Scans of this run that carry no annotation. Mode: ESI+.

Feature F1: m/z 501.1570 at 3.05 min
strong (>30%): 501.1576
medium (5-30%): 351.0632 318.0909 313.1996 309.0167 260.7943 252.0915 241.0981 212.8528 207.0606 191.0745 187.0648 178.0810 123.0434

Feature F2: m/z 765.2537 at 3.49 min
strong (>30%): 765.2565
medium (5-30%): 637.1511 604.2353 603.2079 563.1794 550.1647 487.2461 466.1115 451.0767 449.2126 445.1603 373.9123 358.0891 269.0707

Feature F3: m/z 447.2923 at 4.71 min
strong (>30%): 447.2932
medium (5-30%): 393.2285 389.1475 375.1394 331.2209 254.8704 247.0296 225.0915 219.0692 188.0422 171.1208 140.0754 125.0626 111.0827

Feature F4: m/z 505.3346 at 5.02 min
strong (>30%): 505.3330 267.1566
medium (5-30%): 503.2768 322.1671 268.1651 261.1105 235.0928 229.1087 200.0306 161.0920 157.0855 145.0285 139.0774 121.1086

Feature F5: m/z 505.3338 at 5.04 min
strong (>30%): 505.3351
medium (5-30%): 301.1010 287.1215 267.1606 261.1605 245.1400 215.1269 197.0866 184.0511 179.0013 159.0949 139.0773 111.1184 105.0717

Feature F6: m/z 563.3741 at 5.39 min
strong (>30%): 563.3770
medium (5-30%): 514.6817 393.2325 387.2362 339.1216 258.1591 234.1548 229.1567 207.1094 164.1108 157.0057 140.0660 133.0169 125.0204

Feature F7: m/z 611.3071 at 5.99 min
strong (>30%): 611.3041 437.2099
medium (5-30%): 481.0092 423.1963 414.9970 395.1566 380.1885 276.9731 239.7729 227.1271 223.1334 211.0915 111.0451 107.0846

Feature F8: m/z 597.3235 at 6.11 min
strong (>30%): 597.3241
medium (5-30%): 438.2060 437.2126 413.2168 409.2178 387.2303 381.3363 227.1256 219.1455 211.0940 179.1037 171.1285 171.1039 125.0970

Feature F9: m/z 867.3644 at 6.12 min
strong (>30%): 453.1685
medium (5-30%): 867.3732 674.7911 593.2131 567.3710 454.1679 437.1939 399.2228 391.7868 365.1766 284.1815 234.0147 156.0445 142.9460

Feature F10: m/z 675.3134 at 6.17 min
strong (>30%): 438.1987 437.1938
medium (5-30%): 641.2794 554.0695 552.8022 437.2498 424.1870 281.1105 251.1289 213.1096 207.1408 205.1259 163.0786 149.1315

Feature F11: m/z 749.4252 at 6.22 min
strong (>30%): 438.1943 437.1937
medium (5-30%): 672.8571 452.2556 388.2464 336.0466 331.1994 291.2220 231.1261 230.0967 175.1226 135.0768 125.0027 120.0891

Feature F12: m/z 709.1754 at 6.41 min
strong (>30%): 399.0729 337.1035
medium (5-30%): 441.7983 420.0249 417.0927 410.0520 409.0560 391.0566 377.1399 355.1832 346.2045 338.1093 337.1765 268.1842

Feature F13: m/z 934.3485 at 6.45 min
strong (>30%): 620.2283 619.2241
medium (5-30%): 637.2324 618.1910 613.7376 490.5738 475.5233 351.8723 338.1113 337.1041 318.0416 300.9150 163.1091 130.0692

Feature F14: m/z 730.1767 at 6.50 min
strong (>30%): 434.0734 416.0649 339.2903
medium (5-30%): 417.0710 392.2862 367.3149 347.0339 337.1043 316.1052 293.2947 277.1849 261.0898 149.0576 143.0864

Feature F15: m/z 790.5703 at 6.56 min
strong (>30%): 606.5502 605.5495 184.0745
medium (5-30%): 788.6117 690.0107 607.5543 553.3439 506.1664 437.2891 341.3005 337.1059 253.7384 127.1519 101.1019

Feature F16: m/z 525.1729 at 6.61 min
strong (>30%): 525.1754
medium (5-30%): 523.2770 370.0093 235.1504 227.1779 221.1276 213.0124 157.1003 157.0829 153.0949 151.0700 135.0097 121.0997 99.0430

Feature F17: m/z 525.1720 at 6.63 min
strong (>30%): 525.1735
medium (5-30%): 523.3130 362.7724 312.9710 254.0522 229.1446 219.1280 213.1459 211.1453 205.1572 167.0626 155.1109 149.0950 125.0983

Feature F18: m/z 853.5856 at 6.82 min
strong (>30%): 853.5832
medium (5-30%): 801.4155 785.5803 633.2789 558.2804 483.3142 480.1859 413.2498 379.2165 265.1464 184.0702 175.1411 117.0868 109.0641

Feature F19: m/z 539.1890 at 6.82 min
strong (>30%): 539.1878
medium (5-30%): 478.3408 452.2304 430.1693 397.2242 263.0724 218.1142 189.1043 179.1439 163.1092 133.9771 133.0904 95.0493 91.0572

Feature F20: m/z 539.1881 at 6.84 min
strong (>30%): 539.1881
medium (5-30%): 400.9493 378.9226 349.1855 344.0119 273.1952 263.1951 253.0334 233.2222 203.1296 165.0929 89.0614 83.0486 50.9045

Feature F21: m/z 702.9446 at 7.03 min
strong (>30%): 365.1376
medium (5-30%): 700.4604 291.2344 221.1373 210.1165 199.1252 188.1024 177.1126 175.0971 163.1084 163.0777 144.0741 133.0865 124.0772

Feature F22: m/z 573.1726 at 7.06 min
strong (>30%): 573.1729
medium (5-30%): 557.3774 452.1409 383.2391 381.2314 365.1345 291.1334 286.1924 259.1596 233.0798 197.1451 163.0734 147.0848 57.9592

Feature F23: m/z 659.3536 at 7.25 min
strong (>30%): 366.1373 365.1372
medium (5-30%): 519.3054 451.3532 385.2867 367.1417 365.2072 320.2359 317.2109 249.1775 155.1085 153.0900 111.0806 80.0565

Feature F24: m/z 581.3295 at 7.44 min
strong (>30%): 581.3239 393.2167 301.1418
medium (5-30%): 438.2307 437.2175 415.2291 372.2691 354.2141 302.1511 249.1055 211.0948 185.8436 133.0868 89.0661

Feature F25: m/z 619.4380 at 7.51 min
strong (>30%): 619.4366
medium (5-30%): 617.4264 617.3553 579.3414 507.3581 423.2859 401.2162 315.1205 256.8932 249.1560 205.1320 195.0245 149.0929 144.1157

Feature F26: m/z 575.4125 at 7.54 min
strong (>30%): 575.4095 573.3987
medium (5-30%): 467.7616 405.2386 405.2101 403.2213 381.2206 235.1295 207.1211 167.1066 162.0245 157.0682 119.0893 109.1056

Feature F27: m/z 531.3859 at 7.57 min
strong (>30%): 531.3875
medium (5-30%): 529.3810 529.3647 415.2727 414.2121 380.1616 341.2336 320.2220 233.0794 191.1353 177.1091 155.1433 143.0175 133.0950

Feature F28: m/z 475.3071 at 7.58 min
strong (>30%): 475.3032 188.1077
medium (5-30%): 473.3400 461.2875 455.4103 411.3202 372.2268 333.1920 310.1572 289.1508 233.1703 156.0160 134.0506 133.0825

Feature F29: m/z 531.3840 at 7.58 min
strong (>30%): 531.3878
medium (5-30%): 473.2759 468.8666 415.1915 389.2457 371.2648 364.9567 327.2531 249.1566 245.1343 193.0748 189.0440 135.1183 125.0960

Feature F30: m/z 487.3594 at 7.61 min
strong (>30%): 487.3609
medium (5-30%): 419.2151 397.4418 393.2838 295.0848 292.1418 273.1785 263.0400 233.0793 214.9929 203.1776 125.0938 109.1013 95.0919

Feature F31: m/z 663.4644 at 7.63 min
strong (>30%): 663.4639
weak (<5%): 593.4411 518.9748 515.3358 496.3624 399.3144 330.0822 310.3091 254.1663 203.0783 177.1115 142.0799 125.0982 89.0482

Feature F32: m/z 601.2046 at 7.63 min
strong (>30%): 601.2033 381.0934
medium (5-30%): 599.3474 479.1746 382.0917 381.1513 340.9323 337.0966 299.1725 261.1059 233.0793 202.0909 192.1863 89.0613

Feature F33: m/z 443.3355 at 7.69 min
strong (>30%): 443.3344
medium (5-30%): 441.3267 426.3521 385.1979 385.1687 383.1716 347.8793 346.1758 341.2560 259.1602 224.9547 187.1441 184.0838 126.1009

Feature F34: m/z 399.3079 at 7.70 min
strong (>30%): 399.3083
medium (5-30%): 397.2943 354.2294 336.9986 335.3075 331.1852 251.0894 204.2475 200.9090 187.0299 161.1326 149.0225 111.0850 100.0376

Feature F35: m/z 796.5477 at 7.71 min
strong (>30%): 796.5462
medium (5-30%): 708.9490 608.5557 507.2460 471.3584 439.2919 435.3120 399.1960 295.2867 283.1544 245.1403 161.1351 149.1002 87.0469

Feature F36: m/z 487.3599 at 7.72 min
strong (>30%): 487.3598
weak (<5%): 451.8833 419.1743 377.7002 375.1779 369.1687 341.2333 316.9964 312.3770 258.0729 240.0314 205.0206 177.0692 173.1315

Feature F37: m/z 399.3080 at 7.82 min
strong (>30%): 399.3070
medium (5-30%): 378.2686 355.2661 322.2277 313.2034 298.1695 297.2983 293.1723 290.9200 242.1706 187.9578 184.0836 99.0795 98.9885

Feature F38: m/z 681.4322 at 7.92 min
strong (>30%): 681.4308
medium (5-30%): 679.4386 678.4860 646.4166 445.2338 444.3677 326.2004 325.1987 245.1118 227.1239 211.0913 184.0681 145.0954 109.0639

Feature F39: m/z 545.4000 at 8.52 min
strong (>30%): 545.4043
medium (5-30%): 543.1642 529.4870 523.6674 513.9280 499.3554 464.3784 403.2839 383.2637 378.3179 303.1944 247.1982 221.2248 156.9456

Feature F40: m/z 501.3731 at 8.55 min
strong (>30%): 501.3748
medium (5-30%): 499.3897 443.3501 441.2765 417.0443 397.1088 365.1046 352.1069 335.3870 275.9616 275.1796 255.9631 225.1093 191.0361

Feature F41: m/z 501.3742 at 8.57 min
strong (>30%): 501.3755
medium (5-30%): 499.3970 499.3232 449.9508 423.9297 349.2004 333.0255 317.0783 299.2314 165.9241 162.1283 146.0334 135.0284 107.9749

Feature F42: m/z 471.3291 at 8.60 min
strong (>30%): 471.3306 251.0449
medium (5-30%): 469.3096 427.3218 371.7600 363.1789 350.1301 307.1003 231.0751 187.0301 161.1226 121.1001 119.0872 93.0696

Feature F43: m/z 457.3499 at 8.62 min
strong (>30%): 457.3522
medium (5-30%): 419.3496 337.2119 254.9372 231.0233 223.1454 213.1026 208.9501 199.1488 185.1397 171.0039 164.9319 159.1376 81.0699

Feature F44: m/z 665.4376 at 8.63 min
strong (>30%): 665.4397
medium (5-30%): 663.4128 621.4290 558.1528 533.2323 520.2711 493.3248 478.8972 440.2043 307.2618 289.1022 264.0178 235.1781 161.1273

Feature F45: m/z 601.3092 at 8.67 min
strong (>30%): 601.3140 315.0957
medium (5-30%): 528.2419 500.2466 499.2405 472.1781 425.3752 387.1268 333.1062 259.0388 205.1032 179.0700 165.0851 119.9541

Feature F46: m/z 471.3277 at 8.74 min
strong (>30%): 471.3304 307.1078
medium (5-30%): 469.4176 426.3350 379.0575 363.1635 359.1996 270.0367 255.1434 253.2070 251.0470 206.9806 186.9073 109.0972

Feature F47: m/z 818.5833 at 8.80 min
strong (>30%): 184.0724
medium (5-30%): 798.5519 634.5751 633.5800 631.5673 631.1932 609.3073 503.3080 487.2937 209.9941 185.0690 178.1207 176.0863 97.8524

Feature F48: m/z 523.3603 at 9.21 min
strong (>30%): 523.3585
medium (5-30%): 521.3922 521.3510 482.2685 399.3033 330.3213 297.0691 289.2480 267.1151 252.9419 211.0909 209.0711 166.0599 107.0824

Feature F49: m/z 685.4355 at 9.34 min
strong (>30%): 685.4342
medium (5-30%): 683.4241 505.3268 462.0266 459.3472 443.3541 405.2393 396.2818 347.2601 245.1386 233.1765 206.9093 133.0905 111.0891

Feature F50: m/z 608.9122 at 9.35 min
strong (>30%): 319.2374 311.1383 299.1108 262.1671 203.1465 203.1238 200.1219 177.1143 164.1491 153.1639 153.0926 113.0948 88.0438 87.0455

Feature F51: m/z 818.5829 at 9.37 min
strong (>30%): 631.5663 184.0734
medium (5-30%): 816.6408 634.5789 633.5712 632.5665 430.8997 395.2540 364.2171 338.9574 263.1339 203.1269 185.0764 182.9770

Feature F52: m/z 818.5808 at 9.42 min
strong (>30%): 184.0739
medium (5-30%): 814.6437 803.5370 665.4258 652.3989 634.5731 633.5826 632.5648 631.5638 505.2589 328.2715 185.0778 159.1098 137.1033

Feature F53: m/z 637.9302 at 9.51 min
strong (>30%): 621.4331 587.0706 435.1635 400.2402 357.1699 299.1585 266.1406 262.1635 233.1746 205.1087 203.1273 200.1203 175.1250 87.0437

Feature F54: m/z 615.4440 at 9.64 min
strong (>30%): 615.4451
medium (5-30%): 613.4315 613.3527 349.1960 337.3008 334.2666 331.2026 245.1273 220.8882 192.9007 167.1397 123.1184 121.1019 87.0430

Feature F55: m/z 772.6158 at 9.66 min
strong (>30%): 184.0727
medium (5-30%): 772.6137 633.5813 631.5641 390.2773 381.3595 339.2864 302.2539 275.1992 156.1524 147.1137 111.0931 109.0784 95.0860

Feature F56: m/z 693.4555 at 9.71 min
strong (>30%): 693.4517
medium (5-30%): 691.4626 556.3467 505.3544 459.3518 438.2166 437.2207 413.3592 282.2820 257.1034 255.0961 227.1364 172.1080 107.1009

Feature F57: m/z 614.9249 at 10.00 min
strong (>30%): 613.4214 613.2147 611.8897 389.4060 342.7807 206.1462 190.9069 177.1155 157.1228 117.0914 101.0959 99.0792 89.0612 87.0435

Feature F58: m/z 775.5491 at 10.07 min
strong (>30%): 773.6387 772.5966 368.3293 273.1802 244.1676 215.1454 186.1226 184.0729 175.1330 157.1005 117.0910 115.0769
medium (5-30%): 385.2756 233.1693

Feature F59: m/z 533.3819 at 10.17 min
strong (>30%): 533.3773 531.3937
medium (5-30%): 530.8441 475.4370 396.0369 385.2406 357.1559 337.8166 319.7992 308.1479 279.1547 261.1899 163.0027 162.0549

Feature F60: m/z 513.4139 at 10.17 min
strong (>30%): 513.4103
medium (5-30%): 493.3917 479.2372 471.7852 465.2415 458.4364 336.7943 318.7904 286.8055 282.8334 261.1481 140.9782 109.1032 81.0683

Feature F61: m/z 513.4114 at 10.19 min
strong (>30%): 513.4123
medium (5-30%): 511.3001 506.5422 473.2711 472.0956 469.3182 427.8259 336.8061 318.7825 301.1388 261.1475 209.1144 176.0706 101.1119

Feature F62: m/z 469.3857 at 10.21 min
strong (>30%): 469.3837
medium (5-30%): 466.5362 426.7864 379.2508 299.2480 270.2587 233.0761 213.1052 201.1650 193.0415 184.8853 182.8932 171.0116 153.1662

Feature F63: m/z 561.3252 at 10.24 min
strong (>30%): 561.3254 559.3832
medium (5-30%): 559.5105 415.2728 365.0291 343.7905 333.0725 329.1587 306.1654 305.2061 184.8883 180.9818 136.0628 133.9886

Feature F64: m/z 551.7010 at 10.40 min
strong (>30%): 551.7045 549.4330 549.2979 536.3949 463.3604 437.1150 436.0102 379.2395 365.2301 343.1345 327.7174 299.3032 254.1727 186.1254

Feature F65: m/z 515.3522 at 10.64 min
strong (>30%): 515.3545
medium (5-30%): 513.3999 512.4942 472.4242 469.3195 411.2717 334.7975 280.8765 256.2622 207.1208 190.8741 181.9456 103.0460 95.0860

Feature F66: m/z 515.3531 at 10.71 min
strong (>30%): 515.3531
medium (5-30%): 513.5003 513.4329 512.3615 447.2972 397.7943 391.1968 371.1648 311.3062 283.2632 257.2734 242.9752 235.1259 184.8880

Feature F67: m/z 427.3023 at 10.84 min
strong (>30%): 427.3026
medium (5-30%): 425.3574 425.0758 388.3479 367.3300 357.1493 351.3837 288.8351 253.1912 171.0038 134.0206 96.9227 95.0860 90.9737

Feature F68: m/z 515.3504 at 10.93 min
strong (>30%): 515.3506
medium (5-30%): 510.2567 477.3524 467.0117 453.9592 417.8067 376.9037 328.1700 299.1166 280.9597 187.0752 176.0702 119.0909 51.0318

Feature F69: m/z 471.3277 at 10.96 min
strong (>30%): 471.3283
medium (5-30%): 469.1405 451.1554 429.0345 427.2704 394.3357 353.2034 275.0502 186.8904 176.0834 172.0342 158.9891 134.0156 80.9515

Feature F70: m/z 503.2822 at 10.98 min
strong (>30%): 503.2816
medium (5-30%): 490.2827 459.2835 458.1418 457.2709 443.2078 257.2433 184.9286 184.8908 166.9855 165.0135 90.9756 82.9474 80.9500

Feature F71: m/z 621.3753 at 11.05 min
strong (>30%): 619.3660 313.1845
medium (5-30%): 621.3753 619.4465 617.4091 553.3910 486.9043 454.9780 364.9873 313.2527 313.2211 297.2025 185.9005 104.9924

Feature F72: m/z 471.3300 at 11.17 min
strong (>30%): 471.3281
medium (5-30%): 469.3891 468.3210 433.2097 415.4232 413.3190 404.1682 344.1448 313.2743 288.9574 148.9134 134.0198 120.9863 120.0044

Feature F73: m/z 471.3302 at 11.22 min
strong (>30%): 471.3282
medium (5-30%): 305.0946 301.2078 284.8556 284.8153 253.0741 221.1128 217.9231 216.9178 190.1634 176.0725 139.0702 132.9847 84.0463

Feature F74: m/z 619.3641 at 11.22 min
strong (>30%): 619.3589
medium (5-30%): 617.3742 617.1400 616.5717 573.4195 393.8790 370.8280 349.1960 284.8174 283.8567 237.9448 205.1116 158.9595 138.9155

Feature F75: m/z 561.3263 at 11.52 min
strong (>30%): 561.3282 559.5175 559.3809
medium (5-30%): 559.5809 457.2659 352.3583 312.6734 310.3116 303.2307 293.1393 226.9561 206.8956 187.9966 158.9730

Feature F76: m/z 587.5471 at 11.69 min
strong (>30%): 587.5503
medium (5-30%): 527.4275 352.8983 346.9265 340.8736 323.9677 242.8918 242.8608 231.0957 226.9528 218.9192 213.0133 148.9883 91.0230

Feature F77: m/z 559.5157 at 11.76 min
strong (>30%): 559.5181
medium (5-30%): 557.4671 557.4293 354.8956 347.9008 308.8595 280.1913 272.9517 245.1741 226.9462 216.9231 162.0520 107.9768 86.9318

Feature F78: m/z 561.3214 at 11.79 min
strong (>30%): 561.3226 559.5082 559.3762
medium (5-30%): 559.4343 519.5663 516.3299 515.3185 457.2744 375.7813 288.9016 281.2995 279.0901 258.1135 184.9307

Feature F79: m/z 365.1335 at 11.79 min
strong (>30%): 324.3315 267.1298 249.1452 239.0891 226.9495 184.8890 181.7787 163.0018 160.0359 117.9590 90.9785
medium (5-30%): 349.3079 248.0514

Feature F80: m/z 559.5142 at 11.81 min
strong (>30%): 559.5172
medium (5-30%): 515.3212 488.6902 457.2824 335.2557 252.1640 222.9758 216.9264 206.8889 191.0305 184.8933 173.0190 163.0657 158.9652

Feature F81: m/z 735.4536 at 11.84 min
strong (>30%): 735.4498 226.9507
medium (5-30%): 649.3973 539.0961 472.8997 266.9911 264.8541 232.8942 216.9193 168.0069 131.0435 107.9661 97.1009 87.0561

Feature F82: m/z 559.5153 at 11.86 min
strong (>30%): 559.5143
medium (5-30%): 557.3151 515.3187 493.0052 421.8716 228.9635 226.9490 222.8715 206.8914 203.0664 158.9577 109.0616 90.9796 80.9498

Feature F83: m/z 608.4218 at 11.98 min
strong (>30%): 608.4214
medium (5-30%): 605.3935 444.8917 424.9487 365.1616 341.2039 299.3049 285.0066 282.2748 218.9207 159.0898 118.0976 99.0854 87.0579

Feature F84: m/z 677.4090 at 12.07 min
strong (>30%): 677.4094
medium (5-30%): 675.5125 623.4083 557.7401 543.0594 337.0971 284.1017 271.1227 247.1987 217.0382 216.9240 200.1182 199.0592 140.9708

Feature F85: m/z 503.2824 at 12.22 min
strong (>30%): 503.2820
medium (5-30%): 492.5571 457.2783 399.2381 381.1506 374.9242 297.0175 271.1487 254.8199 252.8785 244.8491 211.1455 162.0497 132.9876

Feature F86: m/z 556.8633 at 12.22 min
strong (>30%): 554.3627 553.8455 498.4333 384.8581 373.2418 371.1578 306.9067 288.0285 226.9473 163.0026 158.9688 144.0750 111.0829 49.0411

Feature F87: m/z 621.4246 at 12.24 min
strong (>30%): 619.3660
medium (5-30%): 621.4233 619.4245 618.1176 482.9989 351.2308 336.9796 284.0442 238.9208 216.9240 215.0918 203.1236 186.1257 157.1086

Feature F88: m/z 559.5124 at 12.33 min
strong (>30%): 559.5137 216.9202
medium (5-30%): 557.4263 473.3040 418.9894 410.9797 408.4047 349.3098 294.9332 290.0344 229.0444 226.9528 158.9617 69.9495

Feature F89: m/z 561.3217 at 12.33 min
strong (>30%): 561.3282 559.5125 559.3804
medium (5-30%): 559.6153 515.3237 462.7038 325.1516 244.8401 230.9889 226.9511 162.0488 158.9644 138.9056 90.9760

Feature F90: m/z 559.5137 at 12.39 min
strong (>30%): 559.5125
medium (5-30%): 515.3141 459.3153 408.3407 284.8245 252.1854 230.9860 226.9458 185.8834 184.8859 172.9819 161.0360 134.0202 90.9779

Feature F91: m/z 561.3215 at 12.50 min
strong (>30%): 561.3257 559.5166 559.3846
medium (5-30%): 559.2903 515.3243 415.3378 399.1482 322.0496 297.1752 217.0792 162.0580 158.9648 135.0036 90.9738

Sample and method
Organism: Mus musculus
Instrument: maXis
Preparation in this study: Tissue and swab extracts in ethanol-water (9:1) or methanol-water (1:1) with sulfa drug internal standards; reverse phase C18 LC-MS, ESI positive, maXis impact HD QTOF.
Sample: health: healthy; genotype: specific pathogen free; sex: female; method: extraction ethanol-water (9:1); C18 positive ESI; extract: ethanol-water (9:1)
Title: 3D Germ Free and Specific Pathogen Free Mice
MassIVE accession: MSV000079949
